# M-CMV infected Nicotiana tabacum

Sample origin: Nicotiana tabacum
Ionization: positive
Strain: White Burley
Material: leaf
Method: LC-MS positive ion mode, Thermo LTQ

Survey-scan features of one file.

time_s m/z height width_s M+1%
362 517.0 2.5e4 2 -
362 751.3 2.2e4 3 -
362 905.4 2.0e4 3 -
362 750.5 2.0e4 2 -
363 736.2 4.4e4 3 -
363 768.7 2.7e4 3 66
363 443.5 2.3e4 2 -
363 872.5 1.8e4 4 -
363 752.8 1.6e4 3 -
363 730.5 1.6e4 4 -
363 929.8 1.5e4 6 -
363 943.3 1.4e4 3 -
363 733.7 6.6e4 4 -
363 713.7 5.4e4 2 -
363 658.5 4.9e4 3 50
363 889.7 3.0e4 12 -
363 731.4 2.8e4 3 -
363 754.5 2.7e4 2 -
363 921.7 1.6e4 3 -
363 636.6 1.4e4 3 -
363 787.9 1.3e4 3 -
363 774.9 3.9e4 3 -
363 775.9 3.8e4 5 -
363 768.4 2.5e4 4 73
363 719.7 1.8e4 3 -
363 966.2 1.7e4 4 -
363 942.9 1.6e4 4 -
363 287.1 1.4e4 5 -
363 976.4 1.4e4 4 -
363 171.2 1.4e4 5 -
364 95.4 5.3e4 12 -
364 602.5 4.5e4 3 -
364 303.5 2.6e4 4 -
364 200.1 2.3e4 3 -
364 899.8 2.1e4 3 -
364 217.0 2.1e4 2 -
364 950.7 1.4e4 4 -
364 778.9 1.3e4 6 77
364 181.0 5.5e4 7 -
364 916.5 4.5e4 3 -
364 796.4 3.6e4 4 -
364 667.5 2.9e4 3 -
364 202.1 2.7e4 26 -
364 852.5 2.7e4 4 -
364 664.3 1.9e4 2 -
364 923.8 1.6e4 2 -
364 925.7 1.5e4 3 75
364 927.8 1.4e4 3 -
364 973.6 1.3e4 4 -
365 336.4 4.6e4 2 32
365 593.6 4.1e4 3 58
365 295.9 2.9e4 3 -
365 890.5 2.8e4 15 63
365 855.1 2.6e4 5 37
365 876.8 2.5e4 4 -
365 641.2 2.5e4 3 -
365 892.3 2.0e4 2 -
365 898.6 2.0e4 4 -
365 369.6 1.6e4 3 -
365 462.2 1.6e4 3 -
365 836.8 1.5e4 5 -
365 224.1 1.3e4 2 -
365 196.1 1.2e4 4 -
365 665.8 3.5e4 3 -
365 850.8 3.2e4 3 -
365 909.8 2.2e4 4 -
365 931.7 1.7e4 3 -
365 919.9 1.7e4 1 62
365 634.6 1.4e4 2 -
365 868.0 1.3e4 2 64
366 906.1 3.8e4 3 78
366 851.9 3.6e4 3 -
366 951.8 2.6e4 2 -
366 695.1 2.5e4 3 -
366 795.0 1.6e4 2 -
366 865.9 1.3e4 6 -
366 538.0 1.3e4 5 -
367 408.0 7.4e4 4 -
367 903.6 4.3e4 4 -
367 426.3 3.1e4 2 -
367 817.8 3.0e4 7 -
367 537.3 2.4e4 3 34
367 485.2 2.3e4 2 -
367 825.2 5.7e4 2 -
367 799.6 4.5e4 3 -
367 873.7 4.3e4 2 -
367 793.5 3.4e4 2 -
367 838.0 3.3e4 5 -
367 603.6 3.2e4 2 42
367 841.6 2.8e4 3 -
367 624.4 2.4e4 9 -
367 777.8 1.9e4 9 -
367 974.7 1.9e4 6 -
367 703.7 1.8e4 7 -
367 455.2 1.8e4 3 -
367 640.6 1.7e4 4 -
367 817.3 1.6e4 4 -
367 749.0 1.6e4 5 -
367 947.3 1.3e4 11 -
367 673.9 1.3e4 3 -
367 904.4 5.3e4 4 84
367 878.4 4.3e4 2 -
367 795.7 2.8e4 2 -
367 938.7 2.5e4 4 -
367 819.3 2.5e4 3 -
367 884.6 2.4e4 12 -
367 265.2 2.2e4 2 -
367 482.3 2.0e4 4 -
368 828.6 6.8e4 4 43
368 862.5 6.7e4 3 67
368 459.4 4.4e4 2 -
368 407.5 2.9e4 4 -
368 557.1 2.6e4 4 -
368 623.5 2.5e4 5 -
368 430.5 2.4e4 2 -
368 495.7 2.1e4 2 -
368 433.6 2.1e4 3 -
368 440.4 1.9e4 4 -
368 696.5 1.7e4 3 -
368 752.6 1.4e4 8 -
368 762.5 1.4e4 3 -
368 573.7 1.4e4 9 -
368 783.0 1.4e4 4 -
368 577.7 1.3e4 1 -
368 454.1 5.1e4 4 -
368 689.5 4.6e4 3 -
368 558.0 2.2e4 3 -
368 860.8 1.6e4 5 -
369 942.5 1.3e4 4 -
369 833.3 1.3e4 5 -
369 906.1 5.5e4 2 -
369 736.6 3.0e4 3 -
369 999.7 1.6e4 8 -
369 780.0 1.4e4 5 -
370 907.3 5.1e4 5 -
370 874.4 3.2e4 4 -
370 901.8 2.8e4 10 -
370 914.3 2.5e4 5 -
370 192.9 2.2e4 11 -
370 667.6 2.0e4 2 -
370 239.2 1.5e4 4 -
370 788.6 1.5e4 8 -
370 388.2 1.4e4 7 -
370 911.9 1.4e4 6 80
370 569.6 2.9e4 2 -
370 665.7 2.5e4 9 -
370 743.7 1.3e4 3 -
371 568.6 4.6e4 3 -
371 546.3 4.2e4 2 39
371 965.8 3.0e4 5 -
371 909.1 2.6e4 3 83
371 855.3 2.5e4 6 56
371 836.7 2.0e4 5 -
371 822.6 2.0e4 8 -
371 551.5 2.0e4 2 -
371 940.5 1.8e4 8 -
371 979.5 1.7e4 3 -
371 943.7 1.3e4 7 -
371 887.7 3.6e4 8 -
371 982.2 3.4e4 5 -
371 917.5 3.1e4 8 50
371 786.5 2.8e4 6 52
371 909.5 2.8e4 6 88
371 615.8 2.1e4 6 42
371 984.1 1.8e4 4 -
371 970.8 1.6e4 5 51
371 923.8 1.5e4 4 -
371 794.5 1.5e4 9 -
371 858.4 1.3e4 3 -
371 865.6 1.3e4 4 66
371 875.7 3.0e4 11 -
371 863.8 2.6e4 15 -
371 900.7 2.6e4 10 -
371 877.6 2.3e4 7 -
371 826.7 2.3e4 6 -
371 878.2 2.2e4 2 -
371 944.9 2.1e4 2 -
371 898.7 2.1e4 8 -
371 639.7 2.1e4 8 -
371 664.6 1.9e4 7 -
371 698.4 1.6e4 4 -
371 891.4 1.6e4 9 -
371 926.8 1.4e4 3 -
372 699.5 5.2e4 6 -
372 906.3 5.0e4 5 -
372 806.0 3.8e4 4 -
372 980.1 3.1e4 7 -
372 688.6 2.6e4 4 -
372 961.7 2.4e4 6 -
372 892.5 2.1e4 9 -
372 824.5 1.9e4 9 -
372 641.5 1.7e4 3 -
372 838.7 1.4e4 6 -
372 832.8 1.4e4 7 -
372 628.5 1.4e4 8 -
372 870.8 1.3e4 5 78
372 772.8 1.3e4 6 -
372 889.9 3.4e4 8 -
372 967.1 3.4e4 5 -
372 853.6 2.7e4 8 -
